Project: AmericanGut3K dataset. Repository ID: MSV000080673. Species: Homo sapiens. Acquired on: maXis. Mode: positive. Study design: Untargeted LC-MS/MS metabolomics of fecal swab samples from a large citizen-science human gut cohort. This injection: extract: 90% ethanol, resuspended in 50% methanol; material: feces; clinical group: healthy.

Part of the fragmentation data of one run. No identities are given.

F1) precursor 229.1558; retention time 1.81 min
116.072 (100), 229.153 (71), 86.097 (34), 185.107 (7), 204.973 (7), 93.058 (6), 110.100 (6), 108.043 (6), 223.986 (6), 118.073 (5), 191.018 (5), 114.970 (5), 216.062 (5), 184.928 (5), 139.083 (4), 196.962 (4), 201.046 (4), 167.102 (4), 181.953 (4), 224.081 (3)

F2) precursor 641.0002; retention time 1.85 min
602.022 (100), 599.952 (73), 465.943 (56), 562.941 (45), 505.906 (39), 504.050 (38), 604.040 (38), 543.014 (36), 383.202 (35), 439.754 (35), 268.133 (32), 461.125 (32), 365.835 (30), 375.021 (30), 517.994 (30), 579.131 (30), 222.961 (29), 438.931 (29), 638.272 (29)

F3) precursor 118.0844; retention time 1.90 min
118.087 (100), 94.943 (4)

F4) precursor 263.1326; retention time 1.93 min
261.133 (100), 86.092 (29), 263.135 (22), 122.072 (17), 138.061 (14), 246.122 (14), 204.083 (13), 149.015 (13), 245.183 (13), 176.031 (11), 199.101 (11), 205.097 (11), 244.969 (11), 123.005 (10), 216.160 (10), 222.070 (9), 259.013 (9)

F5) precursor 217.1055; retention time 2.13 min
217.104 (100), 116.070 (26), 84.079 (11), 144.082 (8), 154.992 (8), 169.132 (7), 215.082 (6), 212.952 (5)

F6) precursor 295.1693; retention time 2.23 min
136.075 (100), 275.931 (16), 187.144 (12), 188.141 (11), 258.077 (10), 248.890 (10), 118.051 (9), 123.114 (9), 130.086 (8), 210.111 (8), 207.051 (8), 165.106 (8), 189.978 (8), 208.126 (8), 210.964 (8), 204.114 (7), 203.053 (7), 293.074 (7), 193.098 (6), 259.004 (6), 276.127 (6), 245.113 (6)

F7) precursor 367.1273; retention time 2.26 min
321.122 (100), 322.122 (35), 207.054 (23), 252.045 (15), 277.096 (11), 365.190 (10), 229.152 (9), 149.024 (8), 130.092 (8), 143.005 (7), 303.115 (7), 359.798 (7), 206.996 (7), 121.082 (7), 132.083 (7), 197.067 (7), 215.060 (7), 273.091 (6), 365.148 (6), 84.958 (6), 171.140 (6), 251.074 (6)

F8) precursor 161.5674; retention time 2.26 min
126.046 (100), 139.055 (45), 148.056 (42), 135.039 (29), 133.909 (22), 137.045 (21), 145.011 (19), 119.001 (14), 122.019 (13), 139.983 (13)

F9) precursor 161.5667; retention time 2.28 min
126.045 (100), 139.055 (55), 148.056 (46), 100.992 (38), 91.026 (36), 117.039 (31), 138.056 (29), 135.052 (25), 95.025 (24), 145.019 (20), 131.004 (16)

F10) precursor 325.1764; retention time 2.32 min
325.172 (100), 207.115 (17), 189.105 (11), 170.981 (6), 235.082 (5), 125.131 (5), 171.036 (5), 213.126 (5), 257.063 (5), 266.111 (5), 205.101 (5), 323.097 (5), 129.105 (4), 162.087 (4), 323.183 (4), 126.019 (4), 263.032 (4), 280.164 (4), 319.164 (4), 137.134 (4), 143.121 (4), 225.117 (4)

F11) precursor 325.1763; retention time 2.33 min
325.174 (100), 207.113 (43), 227.118 (9), 119.066 (9), 287.103 (9), 209.125 (8), 225.124 (8), 229.025 (8), 98.066 (8), 223.102 (7), 304.149 (6), 86.094 (6), 134.058 (6), 110.073 (6), 176.090 (5), 243.077 (5), 275.975 (5), 101.057 (5), 317.035 (5), 116.073 (5), 151.088 (5), 202.853 (5)

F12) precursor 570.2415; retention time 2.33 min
264.145 (100), 410.203 (69), 218.139 (25), 161.046 (22), 570.244 (16), 282.052 (14), 125.919 (11), 129.111 (10), 359.082 (10), 207.002 (10), 469.057 (9), 117.077 (8), 332.142 (8), 411.209 (8), 430.118 (8), 242.055 (8), 306.930 (8), 364.201 (8), 161.122 (7), 235.063 (7), 531.602 (7), 412.210 (7)

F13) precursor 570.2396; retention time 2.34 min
410.203 (100), 264.144 (53), 218.141 (29), 189.130 (12), 157.022 (11), 534.167 (11), 411.213 (11), 129.060 (10), 265.143 (10), 242.141 (10), 87.046 (10), 127.073 (9), 249.045 (9), 384.948 (9), 565.341 (9), 141.060 (9), 399.077 (9), 186.919 (8), 359.924 (8), 452.730 (8), 227.077 (8), 349.905 (8)

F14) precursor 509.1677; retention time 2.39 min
509.165 (100), 89.059 (11), 393.206 (11), 207.006 (8), 218.082 (8), 241.937 (7), 349.058 (7), 362.946 (7), 249.123 (6), 353.259 (6), 398.159 (6), 440.710 (6), 456.323 (6), 188.072 (6), 191.105 (6), 276.982 (6), 296.064 (6), 492.257 (6), 507.299 (6), 476.277 (5), 490.164 (5), 238.047 (5)

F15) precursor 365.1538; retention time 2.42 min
365.156 (100), 363.161 (44), 145.021 (17), 305.151 (16), 347.191 (14), 222.081 (13), 251.155 (11), 133.101 (10), 221.130 (10), 329.035 (10), 116.072 (10), 253.093 (10), 179.089 (9), 204.103 (9), 281.160 (9), 227.067 (9), 339.219 (9), 165.097 (9), 241.120 (8), 182.085 (8), 192.997 (8), 297.141 (8)

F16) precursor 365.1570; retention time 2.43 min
365.159 (100), 363.164 (77), 305.161 (8), 251.145 (4), 171.034 (4), 293.025 (3), 320.061 (3), 358.147 (3), 306.160 (3), 338.149 (3), 182.088 (3), 163.028 (3), 296.945 (3), 147.098 (2), 189.045 (2), 107.050 (2), 138.068 (2), 165.064 (2), 363.102 (2), 266.114 (2), 328.146 (2), 168.068 (2)

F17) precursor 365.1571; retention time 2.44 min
363.163 (100), 365.159 (18), 305.157 (10), 306.161 (1)

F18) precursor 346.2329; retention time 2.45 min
327.202 (100), 133.086 (50), 89.060 (45), 328.205 (30), 177.113 (24), 344.227 (8), 329.209 (7), 134.091 (6), 90.063 (4), 239.149 (4), 178.116 (3), 283.175 (3), 221.141 (3), 183.075 (1), 107.074 (1), 310.197 (1), 222.139 (1), 344.192 (1)

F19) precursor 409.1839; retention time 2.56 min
409.186 (100), 407.189 (53), 349.185 (7), 391.224 (3), 146.096 (3), 233.176 (3), 150.057 (2), 265.069 (2), 252.100 (2), 273.053 (2), 290.121 (2), 322.237 (2), 325.138 (2), 116.075 (2), 127.050 (2), 361.148 (2), 86.095 (2), 193.166 (2), 227.176 (2), 360.988 (2), 407.263 (2), 138.056 (2)

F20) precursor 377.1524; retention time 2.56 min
243.090 (100), 172.088 (20), 359.133 (16), 198.071 (14), 332.132 (9), 216.072 (8), 261.069 (8), 199.077 (7), 231.114 (7), 375.245 (7), 213.079 (7), 302.075 (7), 241.071 (7), 206.094 (6), 158.080 (6), 173.095 (6), 104.054 (6), 227.057 (6), 233.172 (6), 347.811 (6), 287.140 (5), 341.145 (5)

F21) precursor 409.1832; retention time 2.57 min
407.189 (100), 409.186 (28), 349.185 (11)

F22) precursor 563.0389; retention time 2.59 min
293.015 (100), 294.017 (13), 293.099 (11), 481.260 (7), 271.032 (6), 311.030 (5), 295.011 (4), 482.266 (4), 294.097 (4), 296.013 (3), 333.938 (3), 193.090 (2), 293.257 (2), 250.800 (2), 95.084 (2), 334.039 (2), 481.675 (2), 100.022 (2), 370.989 (2), 541.566 (2), 295.121 (1), 301.344 (1)

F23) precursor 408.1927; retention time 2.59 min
408.192 (100), 349.184 (67), 350.187 (5), 383.982 (4), 351.187 (4)

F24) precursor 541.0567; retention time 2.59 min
271.032 (100), 156.012 (53), 273.032 (11), 272.032 (7), 155.971 (3), 92.050 (3), 157.015 (3), 108.044 (2), 116.025 (2), 158.007 (2), 230.118 (2), 317.025 (2), 293.010 (2), 108.021 (1), 170.919 (1), 93.053 (1), 109.048 (1), 133.060 (1), 203.019 (1), 340.143 (1), 172.030 (1), 271.135 (1)

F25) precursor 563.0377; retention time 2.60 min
293.016 (100), 293.102 (11), 294.015 (10), 311.021 (5), 481.254 (4), 295.010 (3), 249.998 (3), 293.209 (3), 524.166 (2), 342.213 (2), 314.986 (2), 538.025 (2), 279.135 (2), 465.275 (2), 219.066 (2), 165.135 (2), 296.077 (2), 236.106 (2), 252.100 (2), 271.029 (2), 294.104 (2), 282.107 (2)

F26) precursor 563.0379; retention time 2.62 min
293.015 (100), 481.259 (15), 293.103 (12), 271.028 (12), 156.014 (11), 295.008 (5), 392.078 (5), 484.575 (5), 172.995 (5), 231.107 (5), 294.019 (5), 207.126 (5), 334.046 (5), 138.096 (4), 163.019 (4), 458.722 (4), 296.824 (4), 293.152 (4), 284.049 (3), 306.140 (3), 97.068 (3), 442.980 (3)

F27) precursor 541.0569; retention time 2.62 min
271.032 (100), 156.013 (35), 273.024 (12), 272.035 (10), 271.153 (6), 195.037 (6), 251.142 (5), 231.014 (5), 386.093 (5), 136.974 (5), 227.072 (5), 261.983 (5), 274.125 (5), 487.141 (5), 190.051 (4), 314.998 (4), 130.057 (4), 242.972 (4), 266.159 (4), 268.108 (4), 293.010 (4), 227.177 (4)

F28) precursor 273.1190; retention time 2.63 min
156.011 (100), 157.012 (36), 92.049 (31), 108.043 (23), 158.008 (22), 255.112 (17), 109.049 (15), 118.051 (11), 271.034 (9), 126.981 (9), 271.172 (9), 163.104 (8), 116.029 (8), 171.066 (8), 182.109 (8), 256.120 (8), 93.054 (8), 155.978 (7), 174.089 (7), 211.949 (7), 120.055 (7), 209.107 (7)

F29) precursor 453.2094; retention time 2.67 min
451.215 (100), 453.210 (66), 393.213 (18), 394.215 (4), 211.136 (2), 323.101 (2), 219.119 (1), 167.081 (1), 196.138 (1), 244.095 (1), 395.217 (1), 129.998 (1), 363.042 (1), 235.083 (1), 437.225 (1), 257.080 (1), 369.001 (1), 188.074 (1)

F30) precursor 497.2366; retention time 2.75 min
497.237 (100), 495.242 (30), 253.145 (11), 265.106 (5), 241.098 (4), 237.114 (4), 324.193 (4), 141.060 (4), 246.102 (4), 113.069 (4), 132.106 (4), 172.082 (4), 269.182 (4), 285.036 (3), 455.314 (3), 293.140 (3), 225.090 (3), 450.255 (3), 463.288 (3), 133.088 (3), 266.108 (3), 494.226 (3)

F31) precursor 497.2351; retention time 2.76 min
497.237 (100), 495.238 (22), 187.108 (3), 195.032 (3), 112.111 (2), 297.022 (2), 237.063 (2), 246.129 (2), 273.310 (2), 464.122 (2), 137.099 (2), 251.131 (2), 287.118 (2), 374.160 (2), 476.128 (2), 334.975 (2), 292.062 (2), 348.171 (2), 136.065 (2), 273.137 (2), 322.114 (2), 185.032 (2)

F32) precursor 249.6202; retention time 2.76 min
227.106 (100), 233.072 (32), 183.080 (27), 205.096 (23), 161.062 (14), 163.032 (12), 207.058 (11), 189.046 (11), 234.068 (9), 145.019 (9), 171.039 (8), 174.074 (7), 196.086 (6), 193.129 (5), 193.069 (5), 222.024 (5), 185.045 (4), 221.068 (4), 137.096 (4), 177.037 (4), 148.058 (4), 215.101 (4)

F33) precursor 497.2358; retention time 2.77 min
495.242 (100), 497.235 (34), 437.234 (10), 438.238 (2)

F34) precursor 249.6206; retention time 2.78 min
205.094 (100), 227.105 (97), 207.056 (72), 233.073 (49), 189.046 (41), 163.029 (41), 181.039 (40), 161.067 (30), 183.077 (26), 219.087 (19), 234.161 (18), 203.131 (16), 248.120 (16), 245.108 (15), 173.102 (15), 242.157 (15), 188.082 (14), 157.052 (14), 230.993 (14), 193.037 (13), 240.094 (13), 115.073 (12)

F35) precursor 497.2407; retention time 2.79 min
495.242 (100), 437.235 (13), 497.243 (11), 438.235 (2)

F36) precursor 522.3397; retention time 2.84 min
520.333 (100), 503.306 (99), 133.086 (48), 89.060 (43), 504.309 (24), 177.112 (20), 221.140 (7), 505.310 (5), 522.339 (5), 309.191 (4), 265.166 (4), 134.090 (4), 87.044 (4), 90.063 (3), 131.069 (2), 175.098 (2), 459.275 (2), 353.209 (2), 415.255 (2), 371.230 (2), 397.242 (1), 219.124 (1)

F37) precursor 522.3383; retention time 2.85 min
503.306 (100), 520.333 (91), 133.086 (50), 89.060 (48), 177.112 (23), 504.311 (22), 221.139 (6), 522.337 (5), 505.314 (5), 134.089 (4), 265.165 (4), 309.191 (4), 459.280 (3), 87.044 (3), 353.215 (3), 131.070 (2), 397.244 (2), 371.224 (2), 415.254 (2), 222.142 (2), 178.115 (2), 239.150 (2)

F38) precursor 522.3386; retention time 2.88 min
503.308 (100), 520.333 (92), 89.060 (43), 133.086 (37), 504.310 (25), 177.112 (20), 221.139 (6), 265.166 (5), 522.336 (5), 505.315 (4), 134.089 (3), 87.044 (3), 178.117 (2), 131.071 (2), 175.099 (2), 309.191 (2), 520.259 (2), 353.220 (2), 459.278 (2), 90.064 (2), 371.229 (2), 415.253 (2)

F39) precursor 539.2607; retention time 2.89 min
539.267 (100), 481.265 (12), 482.267 (4), 483.264 (1), 379.123 (1), 537.303 (1), 537.345 (1), 135.071 (1), 451.022 (1), 483.298 (1), 536.314 (1), 357.172 (1), 458.051 (1), 454.663 (1), 115.959 (1), 378.077 (1), 463.249 (1), 213.124 (1), 491.284 (1), 495.926 (1), 103.042 (1), 231.055 (1)

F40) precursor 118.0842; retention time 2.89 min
118.087 (100), 114.999 (5)

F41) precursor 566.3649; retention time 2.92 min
564.359 (100), 547.333 (66), 133.086 (38), 89.060 (37), 177.114 (19), 548.337 (17), 566.365 (6), 549.336 (4), 221.137 (4), 87.044 (3), 353.218 (3), 309.188 (2), 265.167 (2), 503.312 (2), 134.091 (1), 131.070 (1), 107.072 (1), 327.207 (1), 175.097 (1), 90.065 (1), 178.115 (1), 397.245 (1)

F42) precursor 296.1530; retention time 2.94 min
296.153 (100), 111.042 (23), 294.150 (21), 217.791 (15), 189.038 (15), 186.058 (15), 267.240 (14), 134.043 (12), 123.118 (12), 133.086 (12), 175.075 (11), 277.097 (11), 129.049 (11), 236.101 (10), 281.086 (10), 158.062 (9), 183.073 (9), 187.916 (9), 229.002 (8), 279.165 (8), 235.135 (8), 251.085 (8)

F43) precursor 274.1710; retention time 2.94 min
89.058 (100), 274.172 (99), 192.019 (67), 155.100 (62), 163.095 (55), 193.096 (48), 215.118 (48), 120.078 (45), 177.117 (41), 272.178 (39), 133.088 (38), 228.967 (36), 102.068 (33), 107.071 (32), 111.043 (30), 153.053 (30), 175.096 (30), 128.106 (27), 239.031 (27)

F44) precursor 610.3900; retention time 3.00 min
608.386 (100), 591.359 (47), 89.060 (24), 133.086 (23), 592.362 (14), 177.113 (10), 610.389 (7), 87.044 (3), 221.139 (3), 593.361 (2), 265.167 (2), 547.333 (2), 353.220 (1), 397.250 (1), 134.092 (1), 131.072 (1)

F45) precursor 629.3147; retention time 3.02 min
627.321 (100), 629.313 (40), 569.315 (16), 570.311 (6), 291.126 (2), 501.259 (2), 551.250 (2), 627.435 (2), 405.066 (2), 429.157 (2), 627.064 (2), 135.113 (2), 315.155 (2), 139.039 (2), 496.281 (2), 262.119 (2), 489.273 (2), 389.199 (2), 121.098 (2), 299.071 (2), 503.275 (2), 305.058 (2)

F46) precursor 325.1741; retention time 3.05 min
164.071 (100), 182.083 (97), 136.076 (34), 183.087 (11), 126.091 (11), 125.096 (9), 281.142 (9), 308.146 (7), 303.679 (6), 85.027 (5), 247.151 (5), 122.102 (5), 166.073 (5), 195.195 (5), 208.066 (5), 254.161 (5), 79.020 (5), 255.077 (5), 135.119 (5), 165.074 (5), 192.039 (5), 249.047 (5)

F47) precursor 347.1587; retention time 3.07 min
347.158 (100), 204.065 (22), 205.018 (17), 131.002 (16), 133.097 (15), 89.053 (13), 238.043 (12), 328.262 (12), 331.159 (12), 337.107 (11), 149.144 (11), 84.080 (10), 345.360 (10), 156.059 (10), 345.149 (10), 259.065 (9), 330.125 (9), 223.149 (9), 167.005 (8), 178.993 (8), 345.081 (8), 286.097 (8)

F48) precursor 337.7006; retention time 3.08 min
89.060 (100), 133.089 (57), 329.190 (41), 188.106 (40), 233.069 (37), 144.078 (34), 240.112 (28), 166.092 (26), 329.695 (23), 277.103 (17), 315.157 (16), 207.058 (15), 321.121 (14), 183.079 (14), 163.028 (14), 210.121 (13), 251.081 (13), 232.131 (13), 177.116 (12), 218.097 (12), 221.132 (12), 249.119 (10)

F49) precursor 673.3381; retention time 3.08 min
673.340 (100), 671.342 (17), 300.135 (5), 613.340 (5), 347.133 (5), 390.116 (4), 374.767 (4), 287.023 (4), 320.140 (4), 478.081 (4), 412.825 (4), 416.165 (4), 426.217 (4), 547.763 (4), 670.265 (4), 232.066 (3), 340.985 (3), 250.033 (3), 577.214 (3), 286.978 (3), 327.037 (3), 264.824 (3)

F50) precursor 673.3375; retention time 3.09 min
671.345 (100), 673.344 (59), 613.342 (21), 671.287 (9), 614.333 (7), 622.032 (4), 447.166 (3), 500.076 (3), 284.121 (3), 389.132 (3), 192.066 (2), 341.121 (2), 451.545 (2), 380.672 (2), 203.084 (2), 600.269 (2), 303.047 (2), 608.149 (2), 569.297 (2), 647.112 (2), 655.137 (2), 340.060 (2)

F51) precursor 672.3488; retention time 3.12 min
672.349 (100), 613.341 (49), 614.349 (14), 527.267 (8), 520.209 (7), 551.187 (7), 470.137 (6), 537.672 (6), 554.365 (6), 602.010 (6), 137.072 (5), 264.993 (5), 670.397 (5), 398.213 (5), 599.727 (5), 630.223 (5), 509.123 (5), 169.137 (4), 567.415 (4), 587.238 (4), 438.111 (4), 499.226 (4)

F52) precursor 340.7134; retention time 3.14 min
89.060 (100), 133.086 (80), 177.113 (48), 102.069 (31), 80.055 (27), 155.098 (26), 124.083 (19), 221.139 (14), 146.096 (10), 90.063 (9), 199.130 (8), 111.075 (7), 134.091 (5), 168.107 (5), 175.097 (4), 107.067 (4), 239.142 (3), 91.075 (3), 117.092 (3), 87.044 (3), 318.197 (3), 135.087 (3)

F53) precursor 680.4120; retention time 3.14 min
133.086 (100), 89.059 (62), 680.418 (51), 177.112 (39), 221.139 (33), 87.047 (25), 134.090 (11), 175.098 (11), 265.160 (9), 529.316 (8), 635.373 (7), 353.216 (7), 283.176 (7), 113.063 (7), 178.113 (6), 219.123 (6), 417.265 (6), 87.100 (5), 677.336 (5), 307.175 (5), 264.297 (5), 309.188 (5)

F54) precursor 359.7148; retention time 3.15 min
166.093 (100), 89.060 (63), 133.085 (58), 144.078 (46), 351.198 (42), 188.107 (33), 177.115 (24), 232.130 (23), 90.064 (19), 210.118 (16), 87.046 (13), 337.166 (13), 134.092 (12), 329.183 (11), 163.025 (10), 240.119 (9), 233.070 (9), 221.146 (9), 205.098 (8), 218.102 (8), 352.209 (8), 189.046 (7)

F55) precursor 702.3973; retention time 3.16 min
702.397 (100), 89.061 (2)

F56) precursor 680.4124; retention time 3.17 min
89.060 (100), 133.087 (83), 680.411 (48), 177.115 (38), 221.138 (31), 441.266 (28), 309.193 (22), 485.290 (15), 265.167 (14), 397.240 (13), 602.026 (12), 353.212 (9), 503.302 (8), 678.427 (8), 374.104 (8), 503.247 (7), 167.072 (7), 182.082 (7), 362.179 (7), 470.098 (7), 135.103 (6), 337.142 (6)

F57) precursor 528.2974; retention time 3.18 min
412.322 (100), 510.291 (87), 528.295 (58), 413.326 (48), 511.296 (33), 512.296 (29), 430.338 (22), 89.059 (18), 525.286 (18), 128.071 (15), 481.202 (13), 510.137 (13), 177.110 (11), 283.171 (11), 133.087 (10), 133.101 (10), 223.107 (10), 384.709 (10), 478.986 (10), 131.083 (10), 314.214 (10), 519.247 (10)

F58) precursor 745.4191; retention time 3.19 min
745.418 (100), 741.471 (5), 742.469 (5), 743.477 (2), 89.059 (1), 724.439 (1), 90.065 (1), 694.092 (1), 582.069 (1), 634.484 (1), 557.231 (1), 586.252 (1), 387.237 (1), 560.789 (1), 726.223 (1), 555.186 (1)

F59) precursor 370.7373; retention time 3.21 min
133.086 (100), 89.060 (98), 177.113 (69), 221.140 (33), 362.223 (27), 199.125 (21), 155.099 (20), 80.055 (12), 102.068 (11), 144.075 (11), 134.094 (11), 166.089 (8), 265.163 (7), 146.096 (7), 138.995 (6), 272.159 (6), 168.110 (6), 131.072 (5), 111.076 (5), 362.717 (5), 229.145 (5), 154.942 (5)

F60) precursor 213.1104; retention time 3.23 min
213.108 (100), 184.102 (14), 179.100 (10), 180.041 (9), 184.167 (9), 167.014 (8), 142.979 (6), 182.913 (6), 189.115 (5)
